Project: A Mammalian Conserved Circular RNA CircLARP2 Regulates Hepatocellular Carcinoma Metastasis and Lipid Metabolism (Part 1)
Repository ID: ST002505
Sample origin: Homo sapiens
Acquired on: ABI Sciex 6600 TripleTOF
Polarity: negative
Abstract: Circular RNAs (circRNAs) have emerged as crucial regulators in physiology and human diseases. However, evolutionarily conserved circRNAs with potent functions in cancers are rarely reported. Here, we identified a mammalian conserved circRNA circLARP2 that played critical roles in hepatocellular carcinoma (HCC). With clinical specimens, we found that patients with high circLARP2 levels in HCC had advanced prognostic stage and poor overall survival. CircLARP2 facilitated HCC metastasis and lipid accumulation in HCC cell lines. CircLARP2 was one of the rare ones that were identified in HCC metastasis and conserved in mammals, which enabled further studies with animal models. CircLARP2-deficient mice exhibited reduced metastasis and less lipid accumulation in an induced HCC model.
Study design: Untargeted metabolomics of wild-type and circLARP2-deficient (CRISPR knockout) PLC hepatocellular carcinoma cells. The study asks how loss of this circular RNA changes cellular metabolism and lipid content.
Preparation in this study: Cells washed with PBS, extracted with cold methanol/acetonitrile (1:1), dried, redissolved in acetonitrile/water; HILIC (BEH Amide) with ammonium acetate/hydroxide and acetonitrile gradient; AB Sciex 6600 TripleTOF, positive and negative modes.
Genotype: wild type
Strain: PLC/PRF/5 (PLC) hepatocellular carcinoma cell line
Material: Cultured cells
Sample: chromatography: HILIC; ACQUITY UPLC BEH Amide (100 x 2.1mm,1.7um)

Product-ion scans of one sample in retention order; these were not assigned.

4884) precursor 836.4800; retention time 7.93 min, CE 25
m/z	115.9200	130.9832	158.9779	301.9440	315.2321	657.9467	719.6264	769.0063	817.5753
norm. int.	130	282	1000	279	174	158	154	165	161

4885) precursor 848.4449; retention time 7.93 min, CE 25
m/z	102.9561	168.0426	253.2179	283.2435	327.2343	478.2972	788.5266
norm. int.	60	36	1000	127	349	33	300

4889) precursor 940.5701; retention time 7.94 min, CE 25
m/z	96.9595	191.1667	275.2891	301.9478	940.5708
norm. int.	15	5	5	13	1000

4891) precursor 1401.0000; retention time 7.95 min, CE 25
m/z	80.0074	227.2017	228.2050	355.9144	662.4795	663.4803	903.5923
norm. int.	56	1000	292	72	431	365	70

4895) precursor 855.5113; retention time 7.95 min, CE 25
m/z	112.9850	122.0421	236.7742	266.2562	362.9801	424.2660
norm. int.	1000	89	88	80	102	94

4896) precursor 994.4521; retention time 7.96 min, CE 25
m/z	112.9851	124.9968	169.0910	180.9720	248.9622	301.8137	301.8878	371.1338	430.4385	436.7444	858.5263
norm. int.	1000	90	89	149	157	97	95	110	86	95	130

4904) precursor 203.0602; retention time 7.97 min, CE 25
m/z	86.9716	90.0329	114.9380	115.9208	118.9659	156.9995	161.0129	184.9502	201.0438	203.0596
norm. int.	32	33	83	35	96	50	1000	35	33	247

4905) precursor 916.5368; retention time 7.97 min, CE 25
m/z	102.9562	112.9849	301.8983	456.1935
norm. int.	112	1000	38	35

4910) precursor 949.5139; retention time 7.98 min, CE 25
m/z	112.9849	180.9727	244.2557	248.9617	473.7503	881.5215
norm. int.	1000	146	34	81	31	51

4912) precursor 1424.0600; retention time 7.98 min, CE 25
m/z	168.0427	227.2026	262.8314	487.7553	658.1474	662.4788	685.5323	686.5346
norm. int.	203	165	57	67	71	64	1000	920

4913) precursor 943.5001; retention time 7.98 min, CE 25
m/z	146.9611	174.9558	242.9443
norm. int.	93	1000	157

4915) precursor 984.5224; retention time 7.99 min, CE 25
m/z	112.9849	164.1519	180.9730	197.8488	204.8355	395.8627	452.1696	560.7715	889.6222
norm. int.	1000	69	113	61	66	79	63	68	98

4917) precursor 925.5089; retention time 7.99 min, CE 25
m/z	112.9842	157.0118	241.0128	259.0746	277.2164	281.2484	342.2250	857.5219	903.7726
norm. int.	138	188	319	107	184	115	142	1000	183

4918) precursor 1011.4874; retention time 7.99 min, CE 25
m/z	146.9604	174.9558	242.9444	254.0388	334.3962	496.0152	532.4977	540.6898	694.5049
norm. int.	57	1000	454	47	45	48	51	41	57

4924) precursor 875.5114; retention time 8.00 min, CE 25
m/z	146.9607	174.9559
norm. int.	255	1000

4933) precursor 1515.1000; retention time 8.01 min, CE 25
m/z	112.9849	113.9886	301.9048	685.5327	686.5354
norm. int.	1000	31	62	194	179

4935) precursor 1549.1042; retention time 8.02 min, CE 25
m/z	78.9584	168.0435	253.2183	254.8161	283.2447	327.2348	363.8315	555.4512	685.5315	686.5443	788.5228	1242.0803	1269.2428
norm. int.	48	135	50	35	37	57	32	31	1000	55	82	34	37

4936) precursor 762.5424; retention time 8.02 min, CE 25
m/z	102.1263	112.9855	168.0429	227.2021	253.2182	255.2335	283.2453	301.9030	327.2351	685.5327	702.5233
norm. int.	225	218	496	853	248	306	285	446	848	1000	479

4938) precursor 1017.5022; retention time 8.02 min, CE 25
m/z	80.8726	112.9846	180.9718	236.2617	248.9613	349.6975
norm. int.	100	1000	224	100	277	114

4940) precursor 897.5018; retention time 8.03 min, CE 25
m/z	112.9852	211.7902	301.8739	337.6715	344.0855	685.5295	857.1717
norm. int.	1000	197	190	226	173	266	243

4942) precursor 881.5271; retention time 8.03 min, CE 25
m/z	112.9849	180.9728	685.5313	881.5279
norm. int.	1000	110	90	51

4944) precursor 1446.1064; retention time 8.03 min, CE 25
m/z	78.9581	168.0430	685.5317
norm. int.	43	82	1000

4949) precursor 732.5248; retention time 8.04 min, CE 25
m/z	109.0132	133.1029	243.1976	253.2181	254.7162	271.2286	281.2493	506.4628	607.4711	672.5163	686.5234
norm. int.	111	109	265	597	108	1000	211	182	130	132	325

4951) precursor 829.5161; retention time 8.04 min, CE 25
m/z	78.9584	79.9388	128.9592	152.9960	217.8719	255.2335	256.2386	391.2286	392.2324	518.2527	519.2579	685.5310
norm. int.	148	145	420	527	177	532	197	259	222	190	161	1000

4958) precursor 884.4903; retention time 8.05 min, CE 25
m/z	112.9849	152.9959	180.9732	241.0123	281.2509	282.2524	301.9032	303.2345	304.2383	418.2423
norm. int.	1000	37	87	83	62	34	47	59	48	37

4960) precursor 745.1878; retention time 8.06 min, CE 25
m/z	78.9581	168.0429	685.5314
norm. int.	44	192	1000

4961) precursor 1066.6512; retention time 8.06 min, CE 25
m/z	179.0566	230.9415	298.2920	334.8263	576.7629
norm. int.	1000	519	469	559	571

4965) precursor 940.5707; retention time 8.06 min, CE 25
m/z	102.9563	109.8597	110.0664	256.2535	321.8123	605.5715	940.5721
norm. int.	163	74	93	92	84	110	1000

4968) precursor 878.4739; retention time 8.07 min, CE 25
m/z	118.9656	146.9608	174.9559	301.9023	421.7622	786.3243
norm. int.	45	298	1000	64	31	33

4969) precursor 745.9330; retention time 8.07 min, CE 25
m/z	78.9582	168.0428	685.5315	686.5352
norm. int.	99	300	1000	321

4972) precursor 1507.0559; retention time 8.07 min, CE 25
m/z	86.6433	102.9559	109.1405	117.1913	124.6657	128.1447	152.4441	152.9941	255.2335	391.2258	394.5186	685.5353	700.3003	719.4697
norm. int.	295	737	297	312	313	328	303	422	1000	625	304	576	355	664

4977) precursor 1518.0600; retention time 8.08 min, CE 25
m/z	93.0419	98.1114	103.7291	112.9849	261.5086	301.9474	341.7491	363.9307	436.1753	685.5297	686.5302
norm. int.	43	44	42	1000	40	72	46	43	45	301	268

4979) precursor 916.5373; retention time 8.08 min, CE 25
m/z	112.9848	141.0910	172.0866	301.9510	314.0083
norm. int.	1000	53	62	74	60

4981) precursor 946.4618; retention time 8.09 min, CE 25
m/z	146.9606	174.9558	242.9436
norm. int.	108	1000	70

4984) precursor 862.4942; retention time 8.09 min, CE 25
m/z	84.0163	89.0233	115.9199	130.9834	158.9778	180.0393	292.8936	617.5616	633.2806	766.9993
norm. int.	122	98	169	452	1000	90	101	102	101	111

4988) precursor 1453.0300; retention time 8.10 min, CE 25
m/z	227.2019	228.2049	253.2181	254.2212	434.2682	452.2788	465.5453	687.5334	688.4957	689.4990	748.5094	769.1481	966.1864
norm. int.	578	96	1000	265	31	53	33	50	619	609	44	32	30

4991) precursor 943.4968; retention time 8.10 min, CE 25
m/z	102.9559	146.9613	174.9562	202.0729	242.9452	344.7910	472.1277	472.8895	807.5114
norm. int.	119	76	1000	55	106	66	63	65	90

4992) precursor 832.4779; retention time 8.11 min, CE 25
m/z	78.9582	128.9588	152.9954	281.2495	283.2441	327.2346	417.2426	435.2538	463.2267	745.4857
norm. int.	213	53	465	1000	42	161	537	207	73	354

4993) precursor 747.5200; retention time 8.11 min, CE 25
m/z	78.9581	168.0428	169.0469	227.2020	253.2180	685.5361	686.5328	687.5380	688.4933
norm. int.	67	193	38	187	384	41	94	1000	119

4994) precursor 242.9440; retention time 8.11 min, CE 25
m/z	146.9608	174.9559
norm. int.	254	1000

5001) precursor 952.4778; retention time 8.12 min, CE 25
m/z	112.9849	143.0765	180.9731	248.9615	310.0482	334.6602	884.5400	939.4821
norm. int.	1000	31	111	50	33	32	58	32

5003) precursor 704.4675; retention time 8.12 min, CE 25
m/z	78.9581	84.9301	118.0220	168.0425	191.2000	229.1915	255.2336	283.2439	301.9059	327.2339	376.2289	394.2376	475.1987
norm. int.	133	90	93	281	103	112	372	474	195	1000	129	336	99

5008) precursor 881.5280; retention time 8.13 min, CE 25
m/z	112.9849	174.9556	180.9727	224.7552	458.2551	685.5383
norm. int.	1000	57	74	52	63	110

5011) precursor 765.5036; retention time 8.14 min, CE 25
m/z	228.9055	253.2168	254.2195	301.9537	304.2360	307.7860	705.5447
norm. int.	387	771	344	613	605	366	1000

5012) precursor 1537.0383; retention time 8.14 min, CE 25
m/z	94.1767	109.5173	127.1596	152.9955	177.6144	241.0117	253.2175	281.2503	417.2423	442.0874	739.5679	805.1651	832.5233	833.5200
norm. int.	61	59	69	171	55	178	106	352	185	63	56	62	67	1000

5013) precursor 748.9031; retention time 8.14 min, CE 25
m/z	227.2019	228.2054	253.2179	254.2214	452.2791	688.4951	689.4976
norm. int.	517	33	1000	75	49	331	85

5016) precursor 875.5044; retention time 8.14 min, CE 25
m/z	92.8663	102.9562	146.9610	174.9560	241.0123	279.2343	525.0342	807.5093
norm. int.	89	171	247	1000	114	123	94	478

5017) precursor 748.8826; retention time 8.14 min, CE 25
m/z	227.2020	228.2053	253.2180	254.2215	452.2810	688.4949	689.4993
norm. int.	523	40	1000	80	47	316	93

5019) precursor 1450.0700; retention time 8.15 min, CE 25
m/z	168.0424	178.1737	253.2184	426.9213	685.5298	686.5340
norm. int.	190	104	106	105	1000	995

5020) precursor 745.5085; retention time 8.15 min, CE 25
m/z	78.9581	168.0428	253.2180	281.2495	685.5314	745.4999
norm. int.	65	212	38	79	1000	32

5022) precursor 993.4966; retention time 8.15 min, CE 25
m/z	152.9960	223.0042	241.0120	255.2341	297.0361	303.2340	308.1939	315.0474	391.2278	476.9297	553.2809	857.5218	857.6977
norm. int.	44	42	197	210	44	206	40	59	131	52	109	1000	81

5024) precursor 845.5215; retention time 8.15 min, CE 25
m/z	152.9958	168.9882	177.9953	241.0126	279.2359	307.2650	327.2326	665.0775	829.1500	829.4048	845.5139
norm. int.	224	141	153	302	206	728	180	172	158	158	1000

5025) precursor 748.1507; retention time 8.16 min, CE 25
m/z	227.2020	253.2180	452.2807	688.4956
norm. int.	513	1000	55	401

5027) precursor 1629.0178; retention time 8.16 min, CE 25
m/z	77.6824	102.7729	149.6995	223.0025	241.0125	255.2353	303.2338	371.4831	391.2304	445.3023	553.2880	857.5215	857.6955	1009.9559
norm. int.	44	41	47	67	158	110	210	49	125	49	83	1000	78	59

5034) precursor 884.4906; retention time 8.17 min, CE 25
m/z	78.9579	112.9849	152.9954	180.9729	223.0020	241.0125	242.0159	281.2494	282.2527	303.2339	304.2373	417.2403	418.2473	580.3013
norm. int.	67	1000	137	91	68	380	64	260	150	228	153	92	92	94

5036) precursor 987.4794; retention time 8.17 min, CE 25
m/z	236.9492	254.9605	259.1986	301.9037	342.9764	352.9947	371.0062	399.0026	417.0125	609.2389	655.2449	657.2484	703.2436	956.8027
norm. int.	166	85	57	130	67	59	147	402	1000	142	278	64	159	64

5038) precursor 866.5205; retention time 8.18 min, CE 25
m/z	112.9849	114.0633	403.9452	562.2630
norm. int.	1000	59	52	58

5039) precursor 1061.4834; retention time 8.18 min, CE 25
m/z	179.9580	241.0135	303.2344	330.9820	398.9695	553.2807	857.5220
norm. int.	122	249	235	368	150	168	1000

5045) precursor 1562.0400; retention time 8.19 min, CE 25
m/z	78.9582	152.9957	223.0032	241.0113	255.2349	256.2384	303.2340	304.2377	391.2296	553.2792	857.5201	858.5239	1357.9175	1366.0416
norm. int.	118	99	79	336	237	93	262	102	128	117	854	1000	56	52

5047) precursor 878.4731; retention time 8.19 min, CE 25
m/z	146.9606	174.9558	281.2486	284.1980	504.6118	523.2580
norm. int.	252	1000	61	51	54	57
